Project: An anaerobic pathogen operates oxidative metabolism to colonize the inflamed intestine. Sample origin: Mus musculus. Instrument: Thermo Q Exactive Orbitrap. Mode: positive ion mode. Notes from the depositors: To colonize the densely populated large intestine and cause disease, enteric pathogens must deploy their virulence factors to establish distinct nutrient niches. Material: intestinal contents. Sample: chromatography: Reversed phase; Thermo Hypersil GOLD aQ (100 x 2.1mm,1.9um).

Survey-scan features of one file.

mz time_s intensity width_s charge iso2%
403.2552 434 1.7e6 3 1 -
279.1704 436 1.3e6 3 1 -
118.0862 437 1.9e6 1 - -
587.1373 437 1.3e6 4 1 6
83.0609 438 8.9e5 7 - -
118.0862 439 2.0e6 3 - -
616.8277 439 1.1e6 3 2 -
417.1180 439 9.4e5 3 1 -
379.5643 440 8.4e5 2 3 -
367.5187 441 1.4e6 3 - -
440.6205 441 4.5e6 3 - -
551.2757 441 1.5e6 3 - -
440.8210 441 5.0e6 3 - -
550.7745 441 4.8e6 3 1 -
550.5238 441 4.1e6 3 2 -
733.6957 441 3.6e6 3 3 -
441.0215 441 3.4e6 3 - -
441.2221 441 1.8e6 3 - -
367.3516 442 1.2e6 3 3 -
83.0609 442 8.7e5 8 - -
460.2765 442 8.4e5 3 2 -
276.1582 442 1.1e6 3 2 -
606.2758 442 8.4e5 2 1 7
640.4393 445 1.8e6 3 1 6
320.7233 445 3.3e6 3 2 -
118.0862 445 2.0e6 5 - -
85.0846 445 9.3e5 5 - -
663.3114 446 8.6e5 3 2 -
297.1445 447 1.0e6 3 1 -
429.2709 447 1.3e6 3 1 -
495.2878 447 1.2e6 9 - -
385.1605 447 1.0e6 3 1 -
247.1442 448 2.1e6 9 1 -
494.2845 448 7.2e6 10 - -
338.1709 448 1.1e6 3 1 -
391.2009 448 9.9e5 3 1 5
323.1237 448 9.0e5 3 1 -
475.2245 449 1.1e6 3 2 -
565.1553 449 1.6e6 3 1 6
597.1451 449 1.0e6 3 1 6
207.0653 449 1.0e6 2 1 -
227.1279 449 4.0e6 3 1 -
525.6108 451 2.4e6 3 3 -
787.9122 451 1.2e6 3 2 -
565.7700 452 2.5e6 3 2 -
284.1802 452 1.7e6 2 3 -
417.2350 452 1.3e6 3 2 -
425.7665 452 4.7e6 2 2 -
584.1612 453 1.1e6 3 1 6
567.1346 453 9.4e5 3 1 7
118.0862 454 2.1e6 2 - -
599.2854 454 1.1e6 2 2 -
174.1126 454 9.4e5 3 1 -
118.0862 458 2.1e6 4 - -
400.7714 459 2.7e6 3 2 -
702.3307 459 2.8e6 2 3 -
118.0862 460 1.9e6 2 - -
279.1704 460 1.4e6 3 1 -
330.2387 460 1.0e6 3 1 -
118.0862 461 1.9e6 1 - -
454.2337 461 1.1e6 3 1 4
668.3487 461 9.8e5 2 2 -
469.6018 462 7.3e6 2 3 -
703.8987 462 5.4e6 2 2 -
352.4530 462 3.1e6 3 2 -
352.7037 462 2.8e6 2 - -
445.9016 462 1.1e6 2 3 -
118.0862 462 2.0e6 4 - -
384.7526 464 1.0e6 3 2 -
362.1744 464 1.0e6 3 1 -
348.7057 465 1.1e6 3 2 -
335.1602 465 9.9e5 3 1 -
516.9427 468 2.1e6 3 3 -
774.9100 468 1.1e6 3 2 -
565.1556 469 1.4e6 3 1 6
118.0862 471 2.0e6 6 - -
252.0868 471 1.4e6 3 1 -
437.2652 472 9.6e5 3 2 -
555.2521 473 1.1e6 2 1 9
83.0609 473 8.6e5 16 - -
438.7507 473 1.7e6 2 2 -
510.3290 474 1.1e6 5 1 -
578.3116 474 8.9e5 3 2 -
413.1742 475 1.1e6 3 1 6
523.2549 475 1.6e6 3 2 -
118.0862 476 2.0e6 4 - -
85.0846 476 9.2e5 17 - -
292.5202 476 9.2e5 3 3 -
438.2768 477 1.4e6 2 2 -
521.7822 477 1.0e6 3 2 -
559.3087 478 3.4e6 3 1 4
83.0609 478 8.3e5 3 - -
876.4936 479 1.1e6 2 1 13
425.2072 479 9.3e5 3 3 -
719.8531 480 1.0e6 3 2 -
118.0862 481 2.0e6 2 - -
83.0609 481 9.1e5 3 - -
316.2231 481 2.0e6 3 1 -
297.1446 482 3.9e6 3 1 1
319.1264 482 1.5e6 3 1 -
405.1690 482 1.2e6 3 1 5
342.2023 482 9.0e5 3 1 6
374.2285 482 9.0e5 3 1 -
479.7821 482 1.6e6 3 2 -
420.8051 483 9.6e5 2 2 -
118.0862 483 2.0e6 2 - -
118.0862 484 2.0e6 2 - -
329.1344 484 1.3e6 3 1 -
227.0915 485 1.2e6 3 1 -
586.3196 486 5.6e6 3 2 -
118.0862 486 2.0e6 2 - -
302.2075 486 4.2e6 3 1 1
83.0609 486 8.4e5 1 - -
279.1704 487 1.7e6 3 1 -
581.3130 487 7.3e6 3 2 -
423.1982 490 9.5e5 5 1 -
83.0609 490 9.0e5 6 - -
329.1343 493 1.1e6 3 1 -
365.1708 494 1.9e6 3 1 2
226.1439 494 1.9e6 1 - -
118.0862 495 2.0e6 8 - -
83.0609 495 8.7e5 2 - -
226.1438 495 3.4e6 3 1 -
632.3767 495 1.0e6 5 - -
831.4934 496 1.9e6 3 1 10
438.2388 496 1.7e6 6 1 4
416.2504 496 6.4e6 3 2 -
316.6920 496 1.7e6 6 2 -
459.7795 497 8.4e5 3 2 -
306.8555 497 1.9e6 2 3 -
222.0762 497 1.8e6 2 1 -
374.2285 498 8.7e5 3 1 -
83.0609 499 9.1e5 3 - -
720.3960 499 1.5e6 4 2 -
565.6029 500 4.0e6 3 3 -
118.0862 500 2.0e6 3 - -
74.0964 500 9.1e5 4 - -
847.9004 500 8.6e5 3 2 -
208.0969 501 1.1e6 4 1 -
83.0608 501 9.9e5 1 - -
147.0440 501 2.1e6 1 - -
491.2612 502 3.0e6 3 2 -
292.2018 503 2.2e6 3 1 -
332.2178 503 2.4e6 3 1 -
74.0964 503 9.7e5 6 - -
538.2530 504 1.8e6 2 2 -
85.0845 504 9.2e5 7 - -
374.2447 504 1.9e6 2 3 -
83.0609 504 1.1e6 13 1 -
560.8635 504 1.1e6 2 2 -
910.4410 505 7.4e6 3 2 -
456.4763 505 6.6e6 3 - -
491.7365 505 1.7e6 2 2 -
118.0861 505 2.2e6 5 - -
608.6336 505 1.8e6 3 - -
271.0599 506 2.1e6 3 1 -
888.4933 506 9.4e5 3 1 14
444.7504 506 3.1e6 3 2 -
118.0862 506 2.2e6 7 - -
585.3298 507 5.0e6 2 2 -
74.0964 508 8.5e5 4 - -
318.1812 509 9.1e5 3 1 -
439.1864 509 1.4e6 3 1 4
302.2074 510 9.8e5 3 1 -
608.3165 512 1.4e6 3 2 -
118.0862 514 1.9e6 2 - -
701.9023 514 9.2e5 3 2 -
468.2707 514 8.3e5 3 3 -
291.0976 515 3.1e6 3 1 -
118.0862 517 2.1e6 6 - -
403.2552 517 2.1e6 3 1 2
468.2495 517 5.8e6 3 1 4
397.1793 519 1.1e6 4 1 4
206.0813 521 1.4e6 4 1 -
118.0862 522 2.1e6 1 - -
644.4339 522 2.5e6 2 1 7
322.7206 522 3.1e6 3 2 -
361.2155 523 1.3e6 2 2 -
83.0609 523 1.0e6 9 1 -
85.0845 524 8.7e5 4 - -
118.0861 524 2.1e6 3 - -
610.8470 524 1.1e6 3 2 -
83.0608 525 1.1e6 5 - -
636.3348 525 1.2e6 3 1 9
438.2386 525 1.1e6 3 1 5
74.0964 526 1.0e6 2 - -
433.1128 526 9.6e5 3 1 -
118.0861 527 2.2e6 2 - -
74.0964 527 8.4e5 2 - -
394.2243 528 1.1e6 3 3 -
509.9547 529 9.7e5 2 3 -
764.4278 529 1.2e6 3 2 -
232.0969 529 9.1e5 4 - -
1029.5073 529 1.8e6 3 1 18
118.0862 529 2.1e6 2 - -
545.3008 530 1.6e6 3 2 -
118.0862 531 2.1e6 2 - -
83.0609 531 9.2e5 2 - -
498.2599 531 1.1e6 3 1 5
691.8146 532 1.4e6 3 2 -
83.0609 532 8.4e5 1 - -
771.2129 532 1.0e6 3 1 11
738.0376 532 8.8e5 3 3 -
460.7348 532 8.9e5 3 2 -
613.3429 533 1.3e6 3 2 -
614.1715 533 9.3e5 3 1 7
118.0862 534 2.0e6 5 - -
650.8463 534 1.1e6 3 2 -
599.3400 536 3.8e6 3 1 5
621.3219 536 1.0e6 3 1 5
83.0609 536 8.8e5 6 - -
74.0964 536 8.4e5 5 - -
665.3760 541 1.3e6 3 2 -
675.6970 542 1.1e6 3 3 -
118.0862 542 2.1e6 6 - -
510.6158 544 1.1e6 6 3 -
118.0862 545 2.1e6 5 - -
83.0609 546 1.1e6 6 - -
397.2264 546 1.6e6 3 2 -
239.1391 547 1.9e6 2 - -
74.0964 547 9.1e5 3 - -
639.3237 547 9.0e5 17 - -
232.0970 548 1.5e6 3 1 -
715.0233 548 9.2e5 2 3 -
83.0609 552 9.7e5 9 - -
163.1330 556 1.8e6 7 - -
118.0862 558 2.1e6 1 - -
163.1329 558 1.9e6 1 - -
736.3277 558 1.0e6 3 - -
472.2608 558 9.9e5 3 - -
714.3457 558 3.6e6 3 1 10
629.0108 558 2.3e6 3 3 -
472.0101 558 9.7e5 3 2 -
118.0862 559 2.1e6 4 - -
83.0609 559 1.0e6 2 - -
516.2496 559 9.1e5 3 1 5
652.0263 560 2.1e6 4 3 -
464.2870 560 1.3e6 3 3 -
163.1330 560 2.0e6 3 - -
83.0609 561 1.0e6 3 - -
564.5989 562 3.2e6 3 3 -
846.3943 562 1.3e6 3 2 -
83.0609 563 9.8e5 1 - -
163.1330 563 2.1e6 3 - -
83.0609 565 1.0e6 3 - -
74.0964 565 1.2e6 18 - -
118.0862 566 2.2e6 29 - -
446.9961 566 8.4e5 3 - -
446.4947 567 4.7e6 3 1 -
446.2441 567 4.3e6 3 2 -
891.4805 567 3.8e6 3 2 -
163.1329 567 2.7e6 3 - -
83.0609 567 9.6e5 3 - -
598.3065 568 8.3e5 3 3 -
242.1387 569 1.4e6 4 1 -
596.3403 569 1.5e6 3 2 -
83.0609 570 9.0e5 2 - -
572.7960 570 1.5e6 3 2 -
163.1329 571 2.5e6 3 - -
74.0964 571 9.3e5 12 - -
477.2710 572 1.7e6 11 1 4
163.1330 573 2.3e6 1 - -
163.1330 574 2.1e6 7 - -
686.3775 575 8.7e5 3 2 -
83.0609 577 1.0e6 8 - -
614.8521 577 9.7e5 3 2 -
473.2796 577 9.5e5 3 2 -
181.0860 578 1.4e6 2 - -
389.1740 579 1.2e6 3 - -
271.0601 580 4.1e6 3 1 1
532.3046 581 1.1e6 2 3 -
83.0609 581 1.0e6 2 - -
74.0964 581 8.7e5 3 - -
243.0878 581 1.9e6 3 1 -
163.1330 581 9.7e5 7 - -
527.0532 582 1.2e6 3 - -
83.0609 582 9.3e5 1 - -
680.3508 583 1.0e6 3 2 -
526.8025 583 9.4e5 3 2 -
347.7160 586 9.0e5 3 2 -
719.3747 587 1.0e6 3 3 -
534.5559 590 1.6e6 3 - -
534.0547 590 6.4e6 3 1 -
533.8040 590 5.7e6 3 2 -
711.4025 590 4.6e6 3 3 -
427.6457 590 1.6e6 2 - -
427.4452 590 2.5e6 3 - -
427.2447 590 2.2e6 3 1 -
83.0609 590 1.0e6 9 - -
588.1855 591 1.3e6 2 2 -
83.0609 595 1.0e6 5 - -
467.2502 596 8.3e5 3 1 -
118.0862 596 2.1e6 4 - -
74.0964 596 9.4e5 6 - -
521.8061 597 4.4e6 3 2 -
953.6029 597 1.1e6 3 1 13
83.0609 598 9.1e5 1 - -
74.0964 599 1.0e6 3 - -
83.0609 599 1.1e6 2 - -
206.0813 600 1.0e6 3 1 -
553.6410 600 9.2e5 3 3 -
587.8288 601 1.2e6 3 2 -
643.8225 601 8.8e5 3 2 -
271.0601 601 4.6e6 4 1 1
83.0609 603 1.0e6 3 - -
118.0862 603 2.3e6 8 - -
586.3127 604 5.0e6 3 3 -
878.9650 604 1.4e6 3 2 -
83.0609 605 1.0e6 2 - -
451.2099 605 2.1e6 3 2 -
895.9494 606 1.6e6 3 2 -
74.0964 606 8.9e5 8 - -
901.4123 606 3.9e6 3 1 12
923.3942 606 1.0e6 3 1 14
690.3752 606 1.1e6 3 - -
689.3725 607 4.2e6 3 3 -
517.5322 607 1.7e6 2 - -
517.2815 607 1.7e6 3 2 -
495.2926 607 1.4e6 2 2 -
118.0862 609 2.1e6 2 - -
118.0862 610 2.0e6 2 - -
549.3206 612 1.6e6 3 1 4
601.2934 612 8.5e5 3 3 -
118.0862 613 2.2e6 2 - -
437.1707 613 9.4e5 3 1 5
74.0964 613 8.4e5 1 - -
83.0609 614 1.1e6 9 - -
702.8853 614 1.5e6 3 2 -
234.1489 614 3.5e6 3 1 -
396.1715 615 1.6e6 3 - -
74.0964 615 9.0e5 4 - -
640.0609 615 1.1e6 4 2 -
639.8102 615 9.5e5 3 2 -
118.0862 616 2.2e6 3 - -
83.0609 616 1.2e6 3 - -
655.3773 617 1.5e6 3 2 -
495.0293 618 1.6e6 2 1 -
494.7786 618 1.5e6 2 2 -
659.3689 618 4.2e6 3 3 -
118.0862 618 2.2e6 3 - -
534.3449 618 9.6e5 2 2 -
646.3538 618 1.2e6 2 2 -
74.0964 618 8.5e5 2 - -
74.0964 621 9.8e5 3 - -
763.3982 621 8.3e6 3 2 -
611.1207 621 4.4e6 3 - -
611.3211 621 2.6e6 3 - -
1017.1941 621 2.4e6 3 3 -
611.5216 621 1.2e6 3 - -
763.1476 621 5.4e6 3 2 -
610.9203 621 4.7e6 3 1 -
610.7197 621 3.2e6 3 1 -
118.0861 621 2.1e6 2 - -
359.2000 622 9.7e5 3 2 -
118.0861 622 2.2e6 2 - -
626.3871 622 8.6e5 3 1 -
717.3929 623 1.9e6 2 1 8
739.3748 623 1.0e6 2 1 11
517.5211 623 8.8e5 2 2 -
517.7717 623 8.4e5 3 - -
74.0964 623 8.8e5 1 - -
460.5906 624 1.0e6 3 3 -
690.3820 624 1.0e6 3 2 -
83.0609 625 1.3e6 11 - -
1000.5077 626 1.0e6 2 2 -
74.0964 627 8.9e5 4 - -
566.3045 627 1.1e6 2 1 -
754.4022 627 2.0e6 3 3 -
74.0964 629 1.8e6 4 1 -
671.6994 629 1.5e6 3 3 -
642.2772 630 1.3e6 3 1 7
642.8692 630 9.7e5 3 2 -
83.0609 631 1.0e6 3 - -
171.1493 631 1.0e6 2 1 -
171.1493 632 1.2e6 3 - -
83.0609 632 1.0e6 2 - -
736.1237 633 9.5e5 3 2 -
736.3743 633 1.4e6 3 2 -
733.9056 634 3.4e6 2 2 -
83.0609 634 1.2e6 2 - -
489.6063 635 3.8e6 3 3 -
788.4302 635 5.7e6 3 1 10
394.7189 635 3.0e6 3 2 -
810.4122 635 1.7e6 3 1 12
83.0609 636 1.0e6 2 - -
118.0862 636 2.2e6 6 - -
83.0609 637 1.0e6 3 - -
118.0862 639 2.1e6 1 - -
83.0609 640 1.1e6 4 - -
74.0964 643 9.1e5 9 - -
118.0862 644 2.3e6 5 - -
724.1228 644 8.3e6 3 2 -
965.1610 645 7.1e6 3 3 -
740.6548 646 1.3e6 3 2 -
740.9055 646 1.2e6 2 - -
83.0609 646 1.2e6 3 - -
74.0964 647 9.7e5 2 - -
325.1507 648 8.5e5 3 1 -
83.0609 649 1.2e6 13 1 -
562.8087 649 9.2e5 3 2 -
